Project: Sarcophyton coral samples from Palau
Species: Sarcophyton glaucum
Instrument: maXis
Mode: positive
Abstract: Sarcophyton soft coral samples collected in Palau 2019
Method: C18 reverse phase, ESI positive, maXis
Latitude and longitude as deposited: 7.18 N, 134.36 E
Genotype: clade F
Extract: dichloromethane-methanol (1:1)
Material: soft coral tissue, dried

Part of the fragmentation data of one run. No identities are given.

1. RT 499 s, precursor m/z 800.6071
mz_array: [86.068,104.081,105.083,132.079,133.082,178.089,184.055,185.058,428.367,472.362,544.358,797.628,798.632,800.606]
intensity_array: [1,17,1,8,1,1,19,2,1,1,1,1,1,100]

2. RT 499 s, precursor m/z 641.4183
mz_array: [262.242,264.255,280.251,309.211,326.178,339.185,340.193,341.198,353.164,355.180,356.184,357.188,397.193,500.480,502.493,518.489,519.493,520.507,639.404,641.417]
intensity_array: [2,2,2,2,1,5,2,2,2,100,24,4,2,3,2,5,2,2,8,59]

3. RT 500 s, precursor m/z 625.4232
mz_array: [289.932,309.210,331.946,339.184,340.188,351.952,393.965,413.971,415.967,455.984,475.991,477.985,540.004,541.007,558.016,622.029,622.505,623.031,623.407,625.422]
intensity_array: [1,1,2,16,5,1,3,2,2,2,3,6,13,3,4,100,1,25,2,16]

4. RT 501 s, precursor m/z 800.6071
mz_array: [86.068,104.081,105.085,132.079,133.083,178.089,184.056,185.059,428.368,429.370,472.362,490.371,544.361,797.629,798.583,798.633,800.606]
intensity_array: [1,21,1,9,1,1,19,3,2,1,1,1,1,1,1,1,100]

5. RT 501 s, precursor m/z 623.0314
mz_array: [289.933,309.208,331.944,339.185,340.189,351.952,393.964,413.972,415.967,455.982,457.978,475.990,477.986,540.004,541.007,558.016,623.032]
intensity_array: [5,4,8,49,8,7,15,9,10,13,4,15,28,77,9,24,100]

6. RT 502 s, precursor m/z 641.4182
mz_array: [107.061,121.076,123.093,201.146,262.238,264.256,280.249,309.209,310.216,325.203,327.220,339.183,341.199,353.163,354.170,355.180,356.183,357.190,388.201,389.202,397.193,398.210,498.460,500.481,501.482,502.497,516.479,518.491,519.491,520.509,581.432,624.411,625.416,638.497,639.402,641.418]
intensity_array: [2,2,1,1,7,3,4,3,1,2,3,9,5,7,2,97,22,4,2,2,3,1,2,10,2,6,1,10,3,3,2,2,1,3,21,100]

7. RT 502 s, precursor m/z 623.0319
mz_array: [269.926,287.938,289.933,290.917,311.938,331.945,339.185,340.188,351.952,353.950,393.965,395.959,413.972,415.967,455.983,457.980,475.990,477.986,540.005,541.006,558.016,559.019,623.032]
intensity_array: [4,4,6,4,4,10,31,5,9,4,19,4,13,12,19,6,20,34,91,10,29,4,100]

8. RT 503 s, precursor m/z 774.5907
mz_array: [86.070,104.081,105.084,120.944,124.977,132.079,133.083,163.988,178.090,184.056,185.058,186.058,187.060,307.295,309.229,310.230,325.266,355.178,399.206,428.369,449.263,463.215,472.360,518.352,613.559,633.521,730.599,731.501,732.505,733.521,734.530,771.516,771.601,772.513,772.622,774.591]
intensity_array: [1,17,1,1,1,9,1,1,2,50,7,2,1,1,1,1,1,1,1,2,1,1,1,1,1,1,1,3,2,1,1,2,1,2,2,100]

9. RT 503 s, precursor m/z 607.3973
mz_array: [85.000,95.058,105.043,107.061,109.076,119.062,123.093,133.078,135.093,145.079,147.097,149.113,159.096,161.074,161.112,173.114,183.098,199.131,209.114,213.149,251.164,269.211,271.233,297.194,311.186,337.168,355.180,356.185,357.191,586.430,587.436,589.385,590.392,604.443,605.382,607.396]
intensity_array: [4,2,2,4,2,2,2,3,3,3,5,2,3,2,3,3,2,3,2,2,2,2,2,5,5,8,100,23,7,3,2,3,2,4,6,75]

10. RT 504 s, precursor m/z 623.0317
mz_array: [287.937,289.932,290.917,291.928,309.943,331.945,339.185,340.188,351.952,393.964,413.972,415.966,455.983,457.980,475.991,477.987,540.004,541.006,558.016,623.032]
intensity_array: [4,6,4,4,4,10,36,8,8,17,13,12,17,5,20,33,91,10,27,100]

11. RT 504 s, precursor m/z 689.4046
mz_array: [145.081,175.091,176.063,177.068,187.094,193.103,203.123,232.169,245.102,260.159,271.116,284.200,285.135,299.189,313.133,313.169,327.150,328.191,329.201,333.194,339.184,341.197,355.180,356.186,357.194,358.197,359.206,367.185,385.189,399.213,400.211,566.553,626.428,653.419,686.448,687.439]
intensity_array: [1,5,4,1,1,3,1,1,3,2,1,1,1,1,1,1,1,5,1,1,1,2,100,54,22,5,2,1,2,1,1,2,2,2,9,8]

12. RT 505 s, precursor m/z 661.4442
mz_array: [107.060,109.075,133.079,135.094,147.095,157.082,185.112,199.133,313.201,323.190,326.209,327.220,333.195,337.173,339.184,340.188,341.198,342.205,343.217,355.180,356.186,357.196,358.198,359.206,360.215,361.227,372.181,374.200,375.208,516.507,534.521,601.416,641.419,658.440,659.431,661.442]
intensity_array: [2,1,2,2,3,1,1,1,1,2,1,2,1,2,14,5,4,2,2,7,2,100,22,7,1,7,1,1,1,2,3,1,2,5,18,26]

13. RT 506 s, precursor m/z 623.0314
mz_array: [289.933,331.945,339.185,340.190,351.951,393.964,413.970,415.967,455.983,457.980,475.991,477.986,540.004,541.006,558.016,623.032]
intensity_array: [5,8,28,6,6,15,10,9,13,6,15,29,75,9,25,100]

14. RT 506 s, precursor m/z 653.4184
mz_array: [85.000,119.061,144.080,159.098,237.205,239.221,309.210,325.203,339.186,339.243,340.189,341.197,353.161,353.202,355.181,365.165,367.181,368.184,369.190,371.179,399.207,650.409,650.474,651.409,651.514,653.419]
intensity_array: [3,1,1,1,1,1,1,2,6,2,1,2,1,3,1,2,71,14,4,1,1,1,1,4,1,100]

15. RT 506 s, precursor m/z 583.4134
mz_array: [105.043,107.060,119.061,121.078,133.078,143.064,145.079,147.095,157.081,158.088,159.097,165.071,169.082,171.098,173.114,181.082,183.098,185.114,191.125,195.099,197.116,199.131,207.101,209.117,221.136,223.134,235.134,247.136,249.150,261.152,265.183,275.168,283.195,331.182,352.230,487.320]
intensity_array: [32,36,67,43,57,57,73,46,100,28,67,28,40,83,75,26,74,45,32,41,52,45,35,72,31,43,28,31,40,33,35,45,37,46,26,39]

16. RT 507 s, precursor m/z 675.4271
mz_array: [109.077,135.094,147.097,151.090,161.076,161.114,173.114,179.087,180.091,293.181,309.287,311.187,327.186,329.233,339.183,341.200,342.204,343.218,345.194,353.199,354.202,355.181,356.185,357.194,359.213,373.191,399.210,529.517,547.525,548.536,613.429,625.393,671.422,672.432,673.439,675.430]
intensity_array: [5,5,6,9,5,5,5,20,5,6,5,8,9,8,7,37,21,13,5,16,12,10,11,12,7,11,5,12,16,5,5,5,5,100,66,18]

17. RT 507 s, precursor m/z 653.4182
mz_array: [85.000,309.208,325.203,339.184,339.245,340.189,341.201,353.169,353.199,355.180,365.163,367.181,368.184,369.189,651.413,653.418]
intensity_array: [2,1,1,2,2,1,1,1,2,1,1,47,11,2,2,100]

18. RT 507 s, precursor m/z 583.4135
mz_array: [105.044,107.060,119.061,121.076,131.063,133.079,143.063,145.080,147.095,157.080,158.086,159.096,165.072,169.082,171.098,173.113,183.098,185.114,191.126,195.100,197.115,199.132,207.099,208.109,209.116,211.132,221.116,221.136,223.132,225.148,235.134,261.151,275.168,283.194,487.319,583.408]
intensity_array: [42,47,89,48,37,69,58,73,33,100,41,64,41,41,84,88,58,40,34,62,56,43,48,32,86,40,50,31,62,34,38,34,39,36,57,45]

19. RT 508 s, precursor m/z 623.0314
mz_array: [289.933,331.945,333.940,339.184,340.190,341.201,351.952,371.212,373.957,393.965,413.972,415.967,455.984,457.979,475.990,477.986,540.004,541.009,558.015,623.032]
intensity_array: [5,8,4,23,6,5,5,4,4,16,11,9,16,5,15,30,74,8,27,100]

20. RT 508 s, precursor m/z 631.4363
mz_array: [109.077,119.061,121.077,123.094,133.079,135.095,147.096,151.092,161.075,161.111,173.114,175.130,179.089,180.092,183.098,187.130,215.091,262.242,339.185,340.189,341.198,342.204,343.214,345.198,355.181,377.241,395.250,486.461,504.477,505.478,595.411,610.432,613.425,614.427,628.442,629.446]
intensity_array: [5,7,7,5,6,7,6,14,8,7,6,5,56,6,6,5,5,7,10,14,12,9,8,6,11,18,9,16,15,5,11,5,24,9,100,65]

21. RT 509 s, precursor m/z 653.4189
mz_array: [85.000,105.046,109.080,137.110,144.078,159.097,169.083,179.089,219.193,237.207,299.188,323.187,325.205,337.170,339.185,339.244,340.186,341.202,353.199,355.211,365.167,367.181,368.186,369.159,369.191,371.175,371.207,398.319,399.204,400.212,591.405,592.403,650.515,651.416,651.494,653.418]
intensity_array: [6,1,1,1,2,1,1,1,1,1,1,1,3,1,9,4,2,2,5,1,2,58,13,1,3,2,1,1,5,2,2,1,1,9,1,100]

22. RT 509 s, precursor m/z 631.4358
mz_array: [107.059,109.075,119.061,121.078,133.078,147.097,149.110,151.092,161.112,173.115,179.089,251.152,262.240,263.242,266.236,327.182,340.191,341.200,342.202,343.214,353.166,355.181,377.240,486.463,487.468,504.473,505.478,506.476,610.432,611.431,613.431,614.428,627.439,628.441,628.514,629.446]
intensity_array: [4,4,3,4,6,3,3,3,4,3,16,3,26,5,10,3,7,10,6,7,4,4,7,33,15,37,11,4,9,6,5,5,5,100,4,48]

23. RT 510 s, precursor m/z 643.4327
mz_array: [95.059,109.075,123.093,243.197,260.226,261.226,262.241,264.255,280.250,326.175,327.221,334.303,339.183,340.187,341.200,355.180,356.185,357.192,369.195,388.199,397.194,398.196,498.464,499.468,500.477,501.484,502.496,516.475,517.478,518.487,519.494,520.503,522.518,640.406,641.418,643.434]
intensity_array: [11,10,9,8,34,7,12,10,8,7,10,22,25,7,20,78,21,7,14,6,20,7,75,26,20,7,11,100,33,25,11,10,9,10,79,94]

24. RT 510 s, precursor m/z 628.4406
mz_array: [97.075,109.077,121.077,135.093,161.116,179.087,262.240,263.243,266.235,309.208,310.212,323.184,339.185,340.188,341.200,342.204,353.166,355.059,355.181,356.061,486.464,487.465,504.473,505.480,565.443,581.421,583.451,607.406,608.415,609.426,610.438,611.430,625.038,625.422,626.426,628.440]
intensity_array: [2,2,2,2,2,3,11,2,2,7,2,2,80,26,15,2,3,3,3,2,21,7,20,5,2,2,2,4,2,14,5,2,3,100,55,56]

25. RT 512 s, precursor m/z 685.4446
mz_array: [85.001,193.103,271.117,325.198,337.166,339.185,340.190,341.200,351.186,353.201,354.208,355.180,356.189,357.195,367.179,367.280,381.196,385.194,397.190,398.199,399.209,400.212,401.214,402.220,623.402,625.427,626.426,627.426,643.427,682.422,682.509,682.599,683.430,683.509,683.609,685.445]
intensity_array: [1,2,1,1,2,8,2,2,1,8,1,8,13,6,2,1,2,1,4,1,100,24,4,1,2,3,2,2,1,2,3,6,16,3,3,53]

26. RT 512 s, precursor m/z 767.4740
mz_array: [86.068,124.976,184.055,185.060,321.305,322.310,333.234,361.269,491.257,517.277,767.474]
intensity_array: [1,2,100,4,6,1,1,2,4,3,30]

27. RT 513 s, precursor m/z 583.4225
mz_array: [107.060,109.077,119.062,121.077,123.094,131.064,133.079,135.094,143.062,145.080,147.096,149.110,157.080,159.097,161.113,165.070,169.081,171.098,173.114,175.131,183.099,184.104,185.115,195.102,197.115,199.130,209.117,213.148,221.118,223.135,235.134,237.151,275.168,333.199,333.225,355.178]
intensity_array: [45,43,75,48,44,42,51,37,47,78,48,36,87,61,56,31,32,57,100,37,64,36,62,39,48,38,65,32,36,35,38,35,37,34,30,41]

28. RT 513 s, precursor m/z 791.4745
mz_array: [86.069,104.081,128.121,132.082,146.962,184.055,185.059,243.073,255.198,321.312,333.237,367.181,428.365,456.397,474.298,509.284,510.290,515.260,516.261,517.275,518.275,585.518,607.501,608.507,625.420,653.418,731.500,732.503,733.516,745.518,772.572,787.580,788.602,789.532,789.598,791.473]
intensity_array: [3,4,3,3,4,100,3,2,2,2,2,3,2,6,2,4,2,16,3,12,5,2,4,2,3,5,16,6,3,2,2,2,13,7,7,83]

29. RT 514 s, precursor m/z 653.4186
mz_array: [85.000,165.072,237.208,309.211,339.186,339.245,367.181,368.184,369.191,651.424,653.418]
intensity_array: [4,2,1,1,2,2,100,24,4,1,24]

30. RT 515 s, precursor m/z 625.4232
mz_array: [309.209,331.944,339.185,340.189,351.952,393.965,413.972,415.967,455.983,475.991,477.986,540.004,541.005,558.016,609.428,622.029,623.032,623.406,625.423]
intensity_array: [1,2,17,4,1,3,2,2,3,3,5,14,2,4,1,100,25,2,17]

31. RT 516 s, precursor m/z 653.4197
mz_array: [85.001,97.075,109.077,133.078,135.096,144.081,147.095,149.111,157.079,159.098,161.114,163.128,173.113,201.146,211.133,237.207,257.235,281.180,299.190,317.198,339.185,339.242,341.199,353.163,353.199,367.180,368.184,369.191,398.322,399.209,401.217,587.444,650.421,650.509,651.416,653.418]
intensity_array: [19,4,5,5,7,9,5,6,4,4,4,5,4,4,4,5,4,6,10,6,17,18,9,16,5,100,24,9,4,5,5,5,4,6,11,49]

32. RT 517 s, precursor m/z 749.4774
mz_array: [104.083,107.059,124.975,133.077,147.097,163.987,171.097,184.055,185.060,203.162,285.206,294.304,307.288,321.308,330.269,339.185,340.188,341.191,361.266,362.268,377.298,392.287,428.368,433.266,434.269,435.276,611.540,613.553,705.487,731.469,746.509,746.606,747.464,747.568,747.608,749.478]
intensity_array: [1,1,1,1,1,1,1,28,2,1,1,1,1,1,1,36,7,1,8,1,2,2,3,16,5,1,1,4,2,1,1,2,2,2,2,100]

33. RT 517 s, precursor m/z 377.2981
mz_array: [81.042,91.027,95.058,105.044,107.059,109.040,109.075,121.079,123.057,124.059,133.080,135.057,137.073,145.079,147.099,159.097,161.112,173.117,177.145,179.125,180.128,181.133,184.873,193.141,303.222,321.232,322.240,331.287,359.288,377.298]
intensity_array: [2,1,2,2,1,7,1,2,22,2,2,4,2,2,1,3,2,1,1,100,10,2,1,3,2,11,2,1,4,39]

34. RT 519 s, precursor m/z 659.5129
mz_array: [81.042,95.059,119.061,126.007,138.009,245.214,246.216,262.240,263.244,272.247,274.243,278.237,280.252,292.251,296.249,297.252,339.185,341.201,350.296,355.180,356.187,357.194,486.464,487.467,498.464,499.470,516.476,517.479,518.482,534.487,535.490,536.497,641.503,656.437,656.567,657.433]
intensity_array: [2,2,2,5,2,5,2,69,14,2,4,4,2,6,19,3,5,4,6,5,2,2,8,3,7,2,82,33,5,100,37,6,3,2,3,4]

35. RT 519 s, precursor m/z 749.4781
mz_array: [81.040,83.057,104.083,109.076,119.061,131.063,135.097,147.095,184.055,185.058,203.162,269.216,287.226,294.303,307.290,321.308,330.271,339.186,340.189,359.252,361.267,362.265,392.289,428.368,433.267,434.270,611.535,613.555,705.483,746.511,746.600,747.472,747.499,747.568,747.606,749.478]
intensity_array: [2,3,3,3,3,3,2,3,100,10,4,2,2,3,6,2,4,34,11,3,31,5,6,9,21,8,3,21,4,3,7,5,5,4,5,86]

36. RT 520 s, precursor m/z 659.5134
mz_array: [95.058,119.062,121.077,126.008,245.213,262.241,263.244,266.240,272.248,274.242,278.237,290.239,292.252,296.248,297.251,339.185,341.199,350.298,355.180,356.185,357.195,369.159,370.163,486.464,487.468,498.465,499.470,516.475,517.479,518.482,534.486,535.490,536.493,641.504,656.575,657.419]
intensity_array: [3,3,2,4,6,80,17,2,3,4,6,2,6,24,5,3,3,8,10,3,5,2,3,10,3,7,4,92,34,8,100,40,6,3,3,5]

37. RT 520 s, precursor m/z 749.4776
mz_array: [86.067,104.081,105.045,119.062,121.078,124.976,147.095,184.055,185.057,203.163,269.213,285.209,294.305,307.289,321.169,330.273,338.174,339.184,340.187,341.188,359.248,361.267,362.267,392.286,428.371,433.266,434.268,435.280,613.556,705.489,731.463,746.483,746.597,747.468,747.606,749.477]
intensity_array: [1,2,1,1,1,1,1,38,3,1,1,1,1,2,1,1,1,52,10,1,1,8,1,3,3,38,11,2,7,2,1,1,2,2,2,100]

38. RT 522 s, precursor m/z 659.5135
mz_array: [83.057,95.059,119.062,126.008,133.078,138.009,245.212,262.240,263.244,264.249,272.245,274.241,278.237,280.252,290.235,292.253,296.248,297.251,341.201,350.297,351.302,355.180,370.246,486.465,487.469,498.464,499.468,516.476,517.479,518.482,534.486,535.490,536.492,641.503,656.578,657.443]
intensity_array: [3,2,3,4,2,3,5,71,15,2,2,5,5,2,2,6,20,4,3,8,2,3,2,11,4,6,3,88,33,5,100,36,8,3,3,5]

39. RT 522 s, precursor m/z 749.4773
mz_array: [104.080,119.060,121.079,147.093,161.114,184.055,185.058,285.210,307.290,339.184,340.188,341.193,359.250,361.266,362.266,392.285,428.366,429.369,433.266,434.270,435.275,613.556,705.489,706.487,731.470,732.471,746.521,746.602,747.479,747.604,749.477]
intensity_array: [1,1,1,1,1,16,1,1,1,30,6,1,1,5,1,2,1,1,18,6,1,3,2,1,1,1,1,2,1,1,100]

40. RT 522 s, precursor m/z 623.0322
mz_array: [289.933,331.943,339.184,351.952,369.197,393.964,413.971,415.969,455.983,457.978,475.990,477.986,540.004,541.006,558.016,621.412,623.031]
intensity_array: [4,8,9,5,7,14,9,10,14,5,16,28,84,9,25,4,100]
